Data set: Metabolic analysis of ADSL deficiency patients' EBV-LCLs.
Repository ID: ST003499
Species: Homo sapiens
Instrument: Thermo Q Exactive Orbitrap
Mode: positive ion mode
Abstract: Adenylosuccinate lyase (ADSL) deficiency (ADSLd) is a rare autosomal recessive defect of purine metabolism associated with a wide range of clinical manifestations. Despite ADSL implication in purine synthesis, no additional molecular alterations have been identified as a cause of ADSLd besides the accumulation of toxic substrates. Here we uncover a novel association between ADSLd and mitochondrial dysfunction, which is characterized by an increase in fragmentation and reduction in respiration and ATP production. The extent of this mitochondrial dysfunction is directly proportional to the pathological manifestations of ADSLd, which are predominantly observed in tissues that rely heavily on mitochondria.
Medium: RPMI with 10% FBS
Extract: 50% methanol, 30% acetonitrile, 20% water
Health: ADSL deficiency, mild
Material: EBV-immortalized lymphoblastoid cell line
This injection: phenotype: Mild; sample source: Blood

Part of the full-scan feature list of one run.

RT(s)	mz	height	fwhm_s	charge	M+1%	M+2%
355	188.054	5.9e5	19	-	-	-
355	456.131	1.3e5	16	-	-	-
355	273.134	9.9e4	19	-	-	-
355	611.185	9.4e4	19	-	-	-
355	215.065	7.5e4	11	-	-	-
355	314.179	7.4e4	43	-	-	-
357	273.167	2.0e5	11	-	-	-
357	247.129	1.2e5	24	-	-	-
357	236.113	7.2e4	33	-	-	-
358	119.090	9.3e5	28	-	-	-
358	72.081	7.8e5	20	-	-	-
358	203.139	6.2e5	24	1	13	-
358	126.151	3.3e5	13	-	-	-
358	212.085	2.7e5	36	-	-	-
358	212.087	2.1e5	15	-	-	-
358	220.106	1.4e5	24	-	-	-
358	118.082	1.2e5	16	-	-	-
358	171.105	9.6e4	13	-	-	-
358	182.081	9.0e4	44	-	-	-
358	252.159	7.9e4	18	-	-	-
359	116.071	9.2e5	6	-	-	-
359	166.072	5.6e5	18	-	-	-
359	130.086	5.3e5	43	-	-	-
359	159.113	3.2e5	18	-	-	-
359	126.097	2.4e5	14	-	-	-
359	337.224	2.2e5	20	-	-	-
359	128.143	1.9e5	24	-	-	-
359	206.102	1.9e5	33	-	-	-
359	276.065	1.9e5	21	-	-	-
359	126.126	1.3e5	15	-	-	-
359	212.081	1.2e5	19	-	-	-
359	403.170	7.8e4	15	-	-	-
359	394.189	7.7e4	13	-	-	-
359	257.074	7.6e4	11	-	-	-
360	210.093	4.6e5	20	-	-	-
360	454.134	3.9e5	21	-	-	-
360	126.130	3.6e5	10	-	-	-
360	508.347	3.4e5	20	-	-	-
360	126.122	3.3e5	11	-	-	-
360	356.218	1.8e5	19	-	-	-
